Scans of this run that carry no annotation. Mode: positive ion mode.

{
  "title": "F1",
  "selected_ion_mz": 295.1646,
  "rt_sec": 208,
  "ions": {"295.163": 100.0, "277.151": 43.8, "278.154": 23.4, "259.147": 21.0, "121.038": 16.2, "127.089": 16.0, "125.098": 15.5, "243.150": 15.1, "237.035": 14.9, "182.104": 14.4, "132.069": 12.9, "242.137": 12.9, "153.086": 12.0, "267.068": 12.0, "221.115": 11.6, "279.154": 11.4, "139.115": 11.2, "183.135": 10.7}
}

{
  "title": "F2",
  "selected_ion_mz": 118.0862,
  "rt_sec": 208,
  "ions": {"118.088": 100.0, "107.530": 13.3, "96.528": 10.5}
}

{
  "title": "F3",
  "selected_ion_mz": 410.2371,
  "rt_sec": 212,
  "ions": {"410.236": 100.0, "393.218": 65.9, "173.081": 32.1, "261.131": 26.9, "305.164": 24.6, "262.145": 24.3, "191.075": 22.9, "394.224": 22.6, "170.191": 21.6, "103.075": 21.3, "374.160": 21.3, "156.071": 20.0, "173.864": 18.7, "218.119": 18.7, "180.111": 18.4, "217.100": 18.4, "235.172": 18.4, "129.055": 18.0}
}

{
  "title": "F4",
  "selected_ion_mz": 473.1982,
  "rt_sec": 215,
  "ions": {"295.144": 100.0, "247.068": 96.8, "471.233": 95.1, "219.013": 93.5, "121.022": 88.6, "195.103": 88.6, "319.122": 88.6, "160.987": 83.8, "327.138": 82.3, "327.199": 82.3, "372.912": 82.3, "471.183": 82.3, "160.086": 79.0, "228.120": 77.4, "345.170": 77.4, "312.144": 75.8, "392.913": 75.8, "198.088": 74.1}
}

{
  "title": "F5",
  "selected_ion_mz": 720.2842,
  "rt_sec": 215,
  "ions": {"181.048": 100.0, "343.098": 80.2, "287.129": 33.4, "211.182": 24.7, "637.232": 23.0, "720.294": 21.8, "227.139": 21.4, "407.154": 21.4, "337.104": 18.5, "718.375": 18.5, "300.185": 18.2, "524.217": 18.2, "177.093": 17.9, "332.158": 17.9, "199.113": 17.5, "283.094": 16.9, "375.153": 16.9, "679.259": 16.9}
}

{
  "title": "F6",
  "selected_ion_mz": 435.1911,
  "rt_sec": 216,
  "ions": {"435.189": 100.0, "121.039": 49.9, "107.047": 47.5, "417.186": 40.4, "418.188": 31.7, "139.049": 16.8, "349.193": 15.6, "217.109": 15.4, "136.074": 14.4, "155.068": 14.4, "387.149": 14.4, "261.153": 14.0, "420.230": 13.5, "133.064": 13.2, "167.072": 13.2, "197.063": 13.2, "253.183": 13.0, "109.100": 12.3}
}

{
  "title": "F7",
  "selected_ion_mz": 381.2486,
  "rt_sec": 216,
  "ions": {"129.091": 100.0, "147.105": 73.9, "379.219": 63.9, "253.167": 58.8, "359.246": 56.3, "193.123": 49.6, "85.068": 45.4, "115.072": 44.5, "231.168": 44.5, "379.176": 44.5, "107.967": 43.7, "309.225": 43.7, "139.109": 42.8, "304.180": 40.3, "209.113": 39.5, "103.073": 37.0, "107.083": 37.0, "245.076": 37.0}
}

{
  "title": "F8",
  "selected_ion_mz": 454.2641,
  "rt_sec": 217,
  "ions": {"454.266": 100.0, "155.068": 22.7, "173.083": 18.0, "217.107": 16.8, "261.138": 11.0, "437.242": 10.7, "305.156": 9.2, "177.110": 7.1, "333.126": 7.1, "175.088": 6.8, "305.181": 6.4, "137.062": 6.2, "251.128": 6.2, "348.350": 6.2, "305.683": 5.9, "331.213": 5.9, "431.057": 5.8, "137.092": 5.7}
}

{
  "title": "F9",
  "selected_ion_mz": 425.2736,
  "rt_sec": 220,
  "ions": {"103.076": 100.0, "423.194": 58.9, "156.101": 48.2, "147.100": 47.0, "140.146": 46.4, "129.095": 40.5, "161.124": 39.9, "85.062": 38.1, "153.096": 38.1, "267.159": 38.1, "409.239": 38.1, "130.091": 37.5, "409.170": 35.1, "87.102": 34.5, "210.088": 33.3, "401.175": 33.3, "148.103": 32.7, "406.044": 31.5}
}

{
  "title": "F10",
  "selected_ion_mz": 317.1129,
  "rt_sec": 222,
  "ions": {"107.068": 100.0, "159.116": 87.3, "185.038": 84.8, "149.058": 79.8, "281.194": 79.8, "289.072": 79.8, "300.192": 79.8, "164.036": 78.5, "95.084": 77.2, "211.075": 77.2, "147.114": 74.7, "219.018": 74.7, "100.067": 72.2, "121.105": 72.2, "185.113": 72.2, "283.178": 72.2, "291.032": 68.4, "260.095": 64.6}
}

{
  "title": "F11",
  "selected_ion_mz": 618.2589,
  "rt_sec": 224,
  "ions": {"206.194": 100.0, "616.236": 91.9, "187.103": 84.9, "201.025": 83.6, "197.076": 82.2, "356.212": 78.1, "204.138": 75.4, "386.105": 72.6, "484.954": 71.3, "558.021": 71.3, "156.077": 69.9, "541.919": 68.5, "311.122": 67.2, "437.217": 63.0, "257.137": 61.7, "616.270": 61.7, "185.121": 60.3, "215.144": 56.2}
}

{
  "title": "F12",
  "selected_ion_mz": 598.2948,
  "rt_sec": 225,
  "ions": {"598.299": 100.0, "184.073": 69.6, "596.348": 29.2, "334.128": 25.0, "301.893": 24.6, "182.926": 23.3, "185.094": 22.9, "409.227": 22.9, "336.184": 22.5, "359.171": 22.5, "590.614": 21.7, "284.152": 21.3, "185.068": 20.8, "480.887": 20.0, "150.063": 19.6, "302.152": 19.6, "383.212": 19.2, "351.168": 18.8}
}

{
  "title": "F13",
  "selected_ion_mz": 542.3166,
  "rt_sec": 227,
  "ions": {"542.314": 100.0, "261.133": 33.0, "525.293": 24.8, "137.059": 23.4, "380.466": 20.9, "340.089": 17.0, "173.082": 15.7, "101.063": 14.8, "185.078": 14.8, "213.113": 13.6, "509.987": 13.4, "228.129": 13.2, "539.294": 13.2, "139.052": 12.0, "207.102": 12.0, "506.308": 12.0, "156.084": 11.8, "144.113": 11.1}
}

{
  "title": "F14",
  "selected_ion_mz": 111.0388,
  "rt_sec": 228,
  "ions": {"87.005": 100.0, "98.512": 66.8, "99.016": 39.5, "90.528": 38.9, "99.533": 36.3}
}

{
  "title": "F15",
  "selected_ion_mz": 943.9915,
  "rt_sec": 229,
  "ions": {"943.985": 100.0, "385.204": 66.1, "521.095": 60.7, "335.143": 54.4, "407.082": 52.7, "599.946": 51.8, "261.105": 50.9, "442.712": 50.9, "494.200": 50.9, "455.129": 50.0, "595.189": 50.0, "707.181": 49.1, "877.299": 49.1, "133.102": 48.2, "532.006": 46.4, "309.102": 45.5, "477.172": 43.8, "317.197": 42.0}
}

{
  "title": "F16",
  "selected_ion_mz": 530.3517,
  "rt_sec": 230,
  "ions": {"530.353": 100.0, "103.075": 15.6, "147.100": 14.0, "111.079": 13.0, "133.090": 12.7, "177.124": 11.4, "492.183": 11.4, "339.198": 11.0, "434.933": 11.0, "89.061": 9.7, "516.499": 9.7, "494.328": 9.4, "338.964": 9.3, "498.501": 9.3, "131.068": 9.1, "173.112": 9.1, "401.944": 8.8, "129.089": 8.6}
}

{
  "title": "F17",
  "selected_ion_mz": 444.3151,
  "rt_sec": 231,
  "ions": {"444.317": 100.0, "103.032": 18.4, "104.071": 15.5, "410.243": 14.1, "375.215": 13.9, "426.788": 13.7, "442.162": 12.8, "219.160": 12.6, "323.223": 12.6, "326.117": 12.3, "344.997": 12.1, "409.255": 12.1, "299.063": 11.9, "429.251": 11.9, "132.108": 11.7, "281.007": 11.7, "189.105": 11.4, "327.217": 11.4}
}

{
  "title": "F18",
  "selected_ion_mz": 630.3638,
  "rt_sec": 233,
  "ions": {"630.365": 100.0, "155.070": 43.0, "173.082": 37.7, "613.336": 34.4, "305.153": 33.4, "134.091": 28.4, "181.046": 18.8, "257.076": 18.8, "209.044": 18.3, "191.067": 18.1, "234.082": 18.1, "199.102": 17.3, "217.140": 16.8, "111.046": 16.6, "350.189": 16.1, "239.140": 15.6, "195.103": 15.3, "262.140": 14.8}
}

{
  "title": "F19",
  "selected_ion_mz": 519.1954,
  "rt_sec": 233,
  "ions": {"519.194": 100.0, "489.110": 7.1, "95.051": 7.0, "137.097": 6.8, "89.058": 6.5, "327.201": 6.5, "488.244": 5.5, "87.046": 5.4, "343.124": 5.4, "499.256": 5.4, "459.206": 5.2, "517.283": 5.0, "269.155": 4.8, "206.122": 4.7, "244.886": 4.7, "451.312": 4.7, "203.066": 4.6, "257.756": 4.6}
}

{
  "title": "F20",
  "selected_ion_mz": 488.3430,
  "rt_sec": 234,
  "ions": {"488.340": 100.0, "103.076": 22.2, "131.025": 15.7, "171.105": 14.3, "436.237": 13.1, "133.092": 12.9, "212.093": 12.7, "183.098": 12.5, "276.170": 11.5, "289.052": 11.5, "451.253": 11.1, "265.165": 10.7, "337.056": 10.5, "400.249": 10.5, "444.953": 10.5, "175.135": 10.3, "269.132": 10.3, "148.100": 10.1}
}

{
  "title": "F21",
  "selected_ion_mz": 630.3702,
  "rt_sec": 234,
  "ions": {"630.369": 100.0, "155.065": 45.4, "173.082": 37.2, "133.085": 34.9, "118.066": 31.6, "210.109": 29.8, "140.069": 29.3, "526.062": 28.9, "420.116": 28.0, "244.031": 27.1, "191.070": 26.1, "90.066": 25.7, "459.253": 25.7, "155.090": 25.2, "244.121": 24.8, "628.316": 24.8, "217.108": 24.3, "139.080": 23.9}
}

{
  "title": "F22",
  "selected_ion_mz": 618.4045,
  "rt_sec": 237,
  "ions": {"618.401": 100.0, "297.193": 70.8, "263.158": 48.3, "425.167": 47.5, "118.086": 46.7, "245.138": 46.7, "510.472": 43.3, "410.325": 42.5, "510.171": 42.5, "233.083": 40.8, "549.354": 40.8, "529.210": 40.0, "92.055": 38.3, "177.114": 38.3, "241.074": 38.3, "346.050": 37.5, "449.253": 37.5, "612.683": 37.5}
}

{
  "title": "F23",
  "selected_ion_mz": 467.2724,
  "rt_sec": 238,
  "ions": {"467.272": 100.0, "245.135": 21.8, "125.100": 21.2, "314.663": 20.9, "161.008": 19.2, "238.090": 19.2, "449.274": 18.9, "431.235": 18.4, "206.157": 18.1, "139.055": 17.8, "433.244": 17.2, "371.041": 16.7, "387.180": 16.7, "429.054": 16.7, "451.194": 15.0, "155.063": 14.7, "167.098": 14.7, "171.102": 14.7}
}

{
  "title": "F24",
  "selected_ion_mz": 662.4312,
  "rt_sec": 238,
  "ions": {"662.434": 100.0, "129.089": 22.5, "451.206": 21.9, "475.129": 20.3, "659.519": 20.0, "129.109": 19.4, "181.082": 19.4, "289.059": 18.2, "646.418": 17.8, "249.041": 17.5, "510.782": 16.3, "547.269": 16.0, "243.131": 15.7, "103.075": 15.4, "264.964": 15.4, "133.083": 14.8, "161.061": 14.8, "312.189": 14.8}
}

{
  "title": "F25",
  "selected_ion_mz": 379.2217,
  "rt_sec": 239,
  "ions": {"379.219": 100.0, "139.051": 52.5, "207.065": 38.6, "162.074": 37.1, "277.102": 34.2, "195.103": 32.2, "170.972": 30.7, "313.188": 28.2, "189.129": 27.7, "329.201": 27.7, "125.096": 27.2, "127.111": 25.7, "318.104": 25.2, "361.303": 24.8, "121.040": 22.8, "299.077": 22.8, "329.916": 22.8, "225.109": 22.3}
}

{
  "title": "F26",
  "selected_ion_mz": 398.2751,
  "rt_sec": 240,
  "ions": {"398.271": 100.0, "147.101": 49.8, "379.312": 36.1, "382.454": 35.1, "365.205": 32.2, "103.076": 31.7, "367.157": 30.7, "143.108": 28.3, "235.148": 26.8, "101.062": 26.3, "268.148": 26.3, "175.149": 25.4, "346.002": 25.4, "275.173": 22.9, "323.219": 22.9, "308.373": 22.4, "253.177": 21.9, "123.080": 20.5}
}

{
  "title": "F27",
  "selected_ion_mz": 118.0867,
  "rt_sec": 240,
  "ions": {"118.086": 100.0, "83.971": 2.7}
}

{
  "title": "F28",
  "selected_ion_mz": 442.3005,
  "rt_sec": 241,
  "ions": {"442.304": 100.0, "103.076": 31.5, "104.080": 7.1, "129.093": 6.1, "191.124": 5.7, "177.109": 5.4, "391.240": 5.2, "147.102": 4.7, "127.075": 4.4, "411.127": 4.3, "271.102": 4.3, "219.131": 4.0, "409.255": 3.9, "341.240": 3.8, "393.425": 3.8, "421.654": 3.7, "177.996": 3.7, "165.112": 3.6}
}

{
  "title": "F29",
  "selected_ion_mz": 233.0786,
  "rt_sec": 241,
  "ions": {"233.076": 100.0, "215.179": 75.7, "215.123": 62.2, "174.009": 54.9, "217.105": 49.6, "218.116": 49.6, "192.066": 45.9, "174.936": 40.6, "181.083": 34.2, "111.044": 32.4}
}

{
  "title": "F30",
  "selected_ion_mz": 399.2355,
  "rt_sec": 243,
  "ions": {"399.233": 100.0, "181.083": 35.8, "347.260": 31.9, "358.387": 29.2, "363.262": 27.1, "380.245": 27.1, "179.069": 26.2, "261.108": 26.2, "263.197": 25.8, "348.213": 25.3, "295.188": 24.9, "223.130": 24.0, "380.272": 22.3, "359.024": 21.8, "330.111": 21.0, "271.154": 20.5, "356.133": 20.5, "383.201": 20.5}
}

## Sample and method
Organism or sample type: Homo sapiens
Mass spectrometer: maXis
Study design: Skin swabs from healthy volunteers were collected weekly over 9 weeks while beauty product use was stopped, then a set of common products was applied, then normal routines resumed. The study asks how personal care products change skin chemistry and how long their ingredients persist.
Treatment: common beauty products applied
Method: C18 positive ESI, maXis Q-TOF
Clinical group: healthy
Time: week 6.5
Material: skin swab, Arm
Dataset: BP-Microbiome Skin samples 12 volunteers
